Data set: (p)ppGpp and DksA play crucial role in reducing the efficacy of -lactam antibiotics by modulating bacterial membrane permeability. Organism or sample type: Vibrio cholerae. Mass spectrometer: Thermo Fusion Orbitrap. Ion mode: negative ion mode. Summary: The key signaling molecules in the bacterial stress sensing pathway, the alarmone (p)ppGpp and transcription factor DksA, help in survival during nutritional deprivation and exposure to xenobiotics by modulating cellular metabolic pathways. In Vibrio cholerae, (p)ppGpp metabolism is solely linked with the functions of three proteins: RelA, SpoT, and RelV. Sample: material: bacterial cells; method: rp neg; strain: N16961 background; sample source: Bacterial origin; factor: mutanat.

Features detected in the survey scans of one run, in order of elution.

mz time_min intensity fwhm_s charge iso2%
292.909 5.12 4.4e3 19 - -
385.868 5.12 3.2e3 21 - -
171.012 5.15 2.4e4 7 - -
222.949 5.15 4.7e3 19 - -
73.029 5.15 3.5e3 23 - -
137.899 5.15 3.3e3 34 - -
147.066 5.15 2.9e3 16 - -
598.854 5.15 2.7e3 12 - -
227.140 5.18 3.1e4 5 - -
91.014 5.18 2.0e4 21 - -
146.987 5.18 5.5e3 34 - -
169.087 5.18 3.7e3 41 - -
237.908 5.18 3.4e3 46 - -
269.212 5.18 3.0e3 21 - -
254.990 5.18 2.9e3 16 - -
113.000 5.18 2.9e3 14 - -
392.868 5.21 6.5e3 105 - -
159.982 5.21 4.7e3 14 - -
324.943 5.21 3.9e3 9 - -
365.849 5.21 3.3e3 19 - -
208.936 5.24 9.5e3 21 - -
123.946 5.24 4.8e3 35 - -
263.956 5.24 4.7e3 35 - -
117.056 5.27 3.3e4 9 - -
485.273 5.27 2.4e4 5 - -
300.193 5.27 1.2e4 5 - -
91.235 5.27 7.3e3 21 - -
751.214 5.27 6.6e3 9 - -
174.828 5.27 6.1e3 19 - -
307.896 5.27 4.6e3 120 - -
361.872 5.27 4.3e3 32 - -
169.834 5.27 4.1e3 16 - -
320.865 5.27 3.8e3 32 - -
271.835 5.27 3.3e3 19 - -
117.019 5.30 3.1e4 230 - -
783.317 5.30 1.2e4 12 - -
126.979 5.30 3.0e3 25 - -
96.960 5.33 3.4e4 25 - -
180.900 5.33 1.7e4 307 - -
148.919 5.33 1.1e4 67 - -
235.909 5.33 4.0e3 32 - -
88.988 5.33 3.7e3 39 - -
114.990 5.36 7.4e3 18 - -
196.011 5.36 6.7e3 25 - -
403.556 5.36 6.0e3 27 - -
317.893 5.36 5.7e3 19 - -
330.204 5.36 4.5e3 12 - -
242.888 5.36 4.4e3 16 - -
168.949 5.36 3.5e3 14 - -
313.881 5.36 3.5e3 19 - -
149.003 5.36 3.3e3 7 - -
142.975 5.36 3.1e3 27 - -
783.818 5.39 8.5e3 11 - -
173.550 5.39 6.0e3 18 - -
173.118 5.39 4.9e3 165 - -
306.924 5.39 4.5e3 87 - -
302.991 5.39 4.0e3 48 - -
179.981 5.39 3.8e3 18 - -
233.861 5.39 3.5e3 18 - -
128.959 5.42 2.3e4 34 - -
136.863 5.42 8.2e3 14 - -
144.943 5.42 4.6e3 53 - -
98.956 5.42 2.8e3 34 - -
82.972 5.45 3.4e4 121 - -
100.933 5.45 2.9e4 48 - -
201.889 5.45 5.5e3 35 - -
115.015 5.45 4.7e3 138 - -
169.051 5.45 3.7e3 28 - -
227.104 5.48 1.9e4 7 - -
91.014 5.48 1.8e4 7 - -
90.995 5.48 1.2e4 55 - -
320.904 5.48 4.7e3 69 - -
456.862 5.48 4.2e3 46 - -
187.934 5.48 3.6e3 16 - -
617.224 5.48 3.4e3 28 - -
143.108 5.48 3.3e3 44 - -
504.865 5.48 3.2e3 9 - -
435.906 5.48 3.1e3 25 - -
181.051 5.51 1.4e4 7 - -
384.042 5.51 5.4e3 23 - -
365.889 5.51 5.0e3 32 - -
285.000 5.51 4.0e3 19 - -
133.014 5.51 3.8e3 42 - -
528.843 5.51 3.6e3 55 - -
200.998 5.51 3.5e3 34 - -
524.866 5.51 3.3e3 11 - -
112.004 5.51 3.2e3 18 - -
748.195 5.54 1.4e4 9 - -
320.887 5.54 5.9e3 190 - -
100.004 5.54 5.5e3 159 - -
249.905 5.54 4.5e3 25 - -
438.874 5.54 3.5e3 32 - -
185.118 5.54 3.2e3 14 - -
558.055 5.57 2.1e4 9 - -
174.829 5.57 4.6e3 27 - -
146.932 5.57 3.4e3 14 - -
172.830 5.60 1.1e4 99 - -
114.989 5.60 6.7e3 12 - -
113.061 5.60 5.9e3 136 - -
193.952 5.60 4.1e3 60 - -
201.113 5.60 3.6e3 36 - -
387.876 5.60 3.2e3 28 - -
150.947 5.60 2.9e3 23 - -
162.839 5.63 3.1e4 165 - -
140.986 5.63 1.6e4 292 - -
196.005 5.63 1.0e4 11 - -
172.007 5.63 8.7e3 12 - -
146.944 5.63 3.3e3 14 - -
158.847 5.63 3.2e3 21 - -
198.923 5.63 2.6e3 9 - -
134.047 5.66 3.3e4 32 - -
297.016 5.66 9.6e3 9 - -
195.041 5.66 6.8e3 7 - -
188.933 5.66 6.7e3 246 - -
199.025 5.66 6.6e3 7 - -
219.952 5.66 6.2e3 206 - -
139.040 5.66 4.1e3 18 - -
464.879 5.66 4.0e3 18 - -
212.995 5.66 4.0e3 9 - -
303.896 5.66 3.4e3 30 - -
130.958 5.66 3.4e3 9 - -
435.894 5.66 2.9e3 18 - -
163.847 5.66 2.4e3 13 - -
443.866 5.69 1.0e4 193 - -
327.859 5.69 6.2e3 255 - -
159.982 5.69 3.9e3 41 - -
96.960 5.72 3.1e4 96 - -
91.011 5.72 1.2e4 20 - -
224.999 5.72 5.8e3 43 - -
547.857 5.72 4.4e3 25 - -
233.861 5.72 3.8e3 12 - -
111.009 5.72 3.7e3 30 - -
298.888 5.72 3.7e3 11 - -
324.943 5.72 3.3e3 28 - -
211.918 5.75 8.9e3 206 - -
140.035 5.75 4.1e3 48 - -
149.003 5.75 3.7e3 36 - -
126.979 5.75 3.6e3 13 - -
186.929 5.75 3.5e3 16 - -
151.040 5.75 3.4e3 9 - -
185.046 5.75 3.4e3 11 - -
107.994 5.75 3.2e3 9 - -
154.933 5.75 3.1e3 11 - -
216.880 5.75 2.9e3 20 - -
122.894 5.75 2.8e3 23 - -
272.981 5.75 2.8e3 20 - -
91.013 5.78 1.2e4 92 - -
114.990 5.78 6.6e3 30 - -
365.889 5.78 4.4e3 32 - -
174.829 5.78 4.2e3 21 - -
413.881 5.78 3.9e3 53 - -
172.958 5.80 5.9e3 23 - -
460.856 5.80 5.5e3 197 - -
790.067 5.83 3.0e4 9 1 -
808.077 5.83 1.8e4 9 - -
394.530 5.83 1.7e4 9 - -
146.046 5.83 3.9e3 83 - -
203.886 5.83 2.9e3 30 - -
342.948 5.83 2.5e3 18 - -
238.937 5.86 6.1e3 177 - -
262.912 5.86 4.2e3 18 - -
476.875 5.86 3.8e3 18 - -
292.987 5.86 2.9e3 18 - -
90.952 5.86 2.5e3 11 - -
330.098 5.89 3.1e4 7 - -
508.877 5.89 3.9e3 21 - -
365.849 5.89 3.4e3 34 - -
130.944 5.92 3.2e4 126 - -
273.034 5.92 9.7e3 9 - -
135.031 5.92 7.9e3 71 - -
133.014 5.92 4.6e3 18 - -
124.040 5.92 4.3e3 129 - -
453.868 5.92 4.1e3 28 - -
223.963 5.92 3.8e3 20 - -
356.921 5.92 3.2e3 16 - -
275.906 5.95 8.7e3 271 - -
184.070 5.95 7.9e3 18 - -
357.251 5.95 5.1e3 9 - -
235.909 5.95 4.2e3 23 - -
320.865 5.98 4.4e3 34 - -
269.212 5.98 4.1e3 44 - -
85.029 5.98 3.5e3 14 - -
447.919 5.98 3.1e3 16 - -
128.959 6.01 2.7e4 177 - -
139.076 6.01 2.6e4 20 - -
589.284 6.01 1.8e4 5 - -
507.876 6.01 5.7e3 191 - -
433.837 6.01 4.0e3 58 - -
254.990 6.01 3.9e3 30 - -
160.844 6.01 3.3e3 51 - -
127.001 6.01 3.3e3 18 - -
259.130 6.04 8.3e3 9 - -
243.947 6.04 4.4e3 50 - -
536.884 6.04 4.1e3 27 - -
289.934 6.04 3.5e3 30 - -
303.896 6.04 3.4e3 11 - -
461.881 6.04 3.3e3 14 - -
240.903 6.04 3.1e3 9 - -
548.874 6.04 2.7e3 9 - -
134.047 6.07 2.9e4 37 - -
91.014 6.07 1.8e4 21 - -
806.132 6.07 1.4e4 7 - -
112.023 6.07 5.1e3 74 - -
267.010 6.07 4.0e3 121 - -
268.044 6.07 3.9e3 9 - -
159.986 6.07 3.9e3 37 - -
281.854 6.07 3.6e3 25 - -
169.051 6.07 3.5e3 16 - -
230.900 6.07 3.2e3 18 - -
279.867 6.07 2.6e3 12 - -
227.967 6.10 4.5e3 34 - -
174.829 6.10 4.3e3 16 - -
198.936 6.10 4.2e3 46 - -
144.943 6.10 3.9e3 25 - -
141.019 6.10 3.8e3 50 - -
113.926 6.10 3.3e3 18 - -
155.035 6.10 3.0e3 25 - -
604.872 6.10 2.7e3 16 - -
299.016 6.10 2.5e3 18 - -
521.855 6.13 4.4e3 41 - -
201.077 6.13 4.4e3 50 - -
498.916 6.13 4.2e3 16 - -
76.988 6.13 4.2e3 122 - -
189.077 6.16 3.8e3 16 - -
94.995 6.19 4.7e3 44 - -
456.879 6.19 3.9e3 66 - -
199.061 6.19 3.7e3 18 - -
272.912 6.19 3.3e3 23 - -
114.990 6.22 7.7e3 16 - -
234.912 6.22 3.8e3 9 - -
622.878 6.22 3.4e3 44 - -
232.945 6.22 3.1e3 14 - -
598.161 6.25 2.5e4 7 2 -
182.897 6.25 6.3e3 48 - -
91.235 6.25 6.0e3 32 - -
272.981 6.25 5.3e3 34 - -
248.887 6.25 4.7e3 80 - -
201.889 6.25 4.3e3 66 - -
367.004 6.25 3.8e3 35 - -
100.933 6.28 3.1e4 43 - -
112.999 6.28 1.4e4 37 - -
91.014 6.28 1.1e4 12 - -
553.875 6.28 4.5e3 35 - -
174.829 6.28 4.1e3 14 - -
302.991 6.28 3.8e3 51 - -
187.061 6.28 2.8e3 25 - -
112.971 6.28 2.8e3 14 - -
175.061 6.31 3.4e4 7 - -
136.863 6.31 7.6e3 16 - -
167.837 6.31 5.9e3 23 - -
172.098 6.31 4.3e3 34 - -
325.901 6.31 4.3e3 76 - -
615.845 6.31 3.3e3 59 - -
320.904 6.31 3.2e3 18 - -
235.909 6.31 3.1e3 16 - -
130.944 6.34 3.4e4 27 - -
243.172 6.34 1.3e4 5 - -
511.853 6.34 6.9e3 220 - -
438.874 6.34 5.5e3 113 - -
85.029 6.34 4.0e3 23 - -
388.874 6.34 3.8e3 16 - -
616.687 6.37 1.2e4 7 - -
90.995 6.37 1.2e4 39 - -
435.906 6.37 4.0e3 12 - -
169.051 6.37 3.6e3 11 - -
88.988 6.37 3.2e3 11 - -
125.024 6.37 3.1e3 14 - -
387.877 6.37 3.1e3 19 - -
146.944 6.40 4.0e3 64 - -
107.994 6.40 3.3e3 21 - -
237.908 6.40 2.5e3 11 - -
90.993 6.43 1.7e4 21 - -
174.829 6.43 3.5e3 19 - -
90.953 6.43 3.3e3 32 - -
364.878 6.43 3.2e3 19 - -
193.952 6.45 4.3e3 25 - -
127.001 6.45 3.9e3 25 - -
528.843 6.45 3.8e3 44 - -
307.896 6.45 3.6e3 48 - -
133.014 6.45 3.2e3 19 - -
136.863 6.48 6.5e3 18 - -
110.976 6.48 5.3e3 71 - -
444.891 6.48 4.3e3 23 - -
330.899 6.48 3.9e3 28 - -
126.979 6.48 3.0e3 16 - -
324.943 6.48 2.6e3 14 - -
357.873 6.51 3.8e3 60 - -
230.956 6.54 2.2e4 234 - -
91.014 6.54 1.7e4 18 - -
90.994 6.54 1.5e4 9 - -
897.412 6.54 1.0e4 5 - -
119.907 6.54 6.8e3 39 - -
320.864 6.54 4.1e3 12 - -
270.971 6.54 3.9e3 18 - -
299.016 6.54 3.8e3 30 - -
164.947 6.54 3.4e3 27 - -
102.933 6.54 3.2e3 25 - -
233.155 6.57 1.1e4 227 - -
358.199 6.57 1.0e4 7 - -
171.103 6.57 6.8e3 89 - -
184.950 6.57 4.9e3 71 - -
269.845 6.57 3.8e3 16 - -
503.894 6.57 3.4e3 16 - -
164.035 6.57 2.9e3 25 - -
523.085 6.60 3.5e4 5 - -
687.725 6.60 1.2e4 5 2 -
342.897 6.60 3.0e3 21 - -
110.025 6.60 2.8e3 9 - -
199.098 6.63 6.1e3 124 - -
667.859 6.63 5.1e3 7 - -
114.019 6.63 4.7e3 35 - -
177.040 6.63 4.5e3 98 - -
398.887 6.63 4.4e3 34 - -
112.004 6.63 3.4e3 25 - -
233.004 6.63 3.1e3 9 - -
718.855 6.63 2.9e3 11 - -
159.982 6.63 2.9e3 25 - -
453.082 6.66 8.6e3 7 - -
163.040 6.66 8.1e3 25 - -
91.235 6.66 5.1e3 62 - -
230.900 6.66 4.0e3 35 - -
617.226 6.66 3.6e3 76 - -
139.040 6.66 3.4e3 9 - -
199.887 6.66 3.1e3 27 - -
227.998 6.66 2.9e3 14 - -
385.939 6.66 2.8e3 11 - -
275.919 6.69 3.9e3 28 - -
158.046 6.69 3.4e3 14 - -
101.941 6.69 3.3e3 39 - -
152.978 6.72 2.0e4 204 - -
311.159 6.72 1.5e4 7 - -
114.990 6.72 8.2e3 21 - -
413.882 6.72 4.3e3 19 - -
485.887 6.72 4.3e3 64 - -
284.925 6.72 4.2e3 25 - -
388.874 6.72 3.8e3 23 - -
191.020 6.72 2.6e3 18 - -
159.066 6.75 2.6e4 23 - -
141.056 6.75 2.2e4 30 - -
417.900 6.75 5.7e3 131 - -
200.998 6.75 5.0e3 23 - -
95.025 6.75 2.9e3 16 - -
90.993 6.78 1.8e4 34 - -
424.911 6.78 4.1e3 19 - -
289.934 6.78 3.7e3 43 - -
223.840 6.78 3.2e3 14 - -
387.876 6.78 3.0e3 19 - -
208.937 6.81 1.3e4 89 - -
146.983 6.81 5.8e3 30 - -
330.921 6.81 3.6e3 18 - -
141.868 6.81 3.3e3 21 - -
666.843 6.81 3.2e3 23 - -
339.883 6.81 2.4e3 14 - -
177.957 6.84 1.3e4 213 - -
411.881 6.84 1.3e4 252 - -
225.927 6.84 7.5e3 181 - -
249.905 6.84 7.2e3 57 - -
145.942 6.84 2.9e3 19 - -
269.212 6.84 2.8e3 21 - -
157.051 6.87 1.2e4 253 - -
181.917 6.87 9.1e3 124 - -
656.886 6.87 5.1e3 28 - -
111.009 6.87 4.0e3 41 - -
201.113 6.87 4.0e3 27 - -
280.938 6.90 8.0e3 62 - -
159.986 6.90 4.0e3 28 - -
250.145 6.90 3.8e3 9 - -
604.873 6.90 3.7e3 37 - -
644.851 6.90 3.4e3 14 - -
377.006 6.90 3.2e3 21 - -
91.013 6.93 1.1e4 16 - -
344.183 6.93 1.1e4 9 - -
315.878 6.93 3.9e3 64 - -
172.941 6.93 3.1e3 27 - -
96.969 6.96 2.3e4 99 - -
112.999 6.96 1.4e4 135 - -
154.014 6.96 1.4e4 25 - -
213.077 6.96 4.8e3 25 - -
226.909 6.96 3.5e3 14 - -
464.879 6.96 3.5e3 11 - -
117.919 6.96 3.4e3 16 - -
239.988 6.96 2.4e3 16 - -
222.950 6.99 4.0e3 37 - -
146.987 7.02 6.0e3 67 - -
330.871 7.02 3.4e3 16 - -
154.974 7.05 2.8e4 163 - -
422.157 7.05 1.9e4 5 - -
91.014 7.05 1.7e4 30 - -
243.172 7.05 1.0e4 11 - -
598.854 7.05 5.3e3 90 - -
169.051 7.05 4.0e3 18 - -
352.988 7.05 3.3e3 23 - -
165.019 7.07 2.2e4 18 - -
400.910 7.07 6.6e3 105 - -
256.893 7.07 3.7e3 35 - -
444.891 7.07 3.6e3 30 - -
178.994 7.07 2.9e3 16 - -
330.204 7.10 2.1e4 9 - -
212.979 7.10 1.4e4 82 - -
158.082 7.10 1.4e4 221 - -
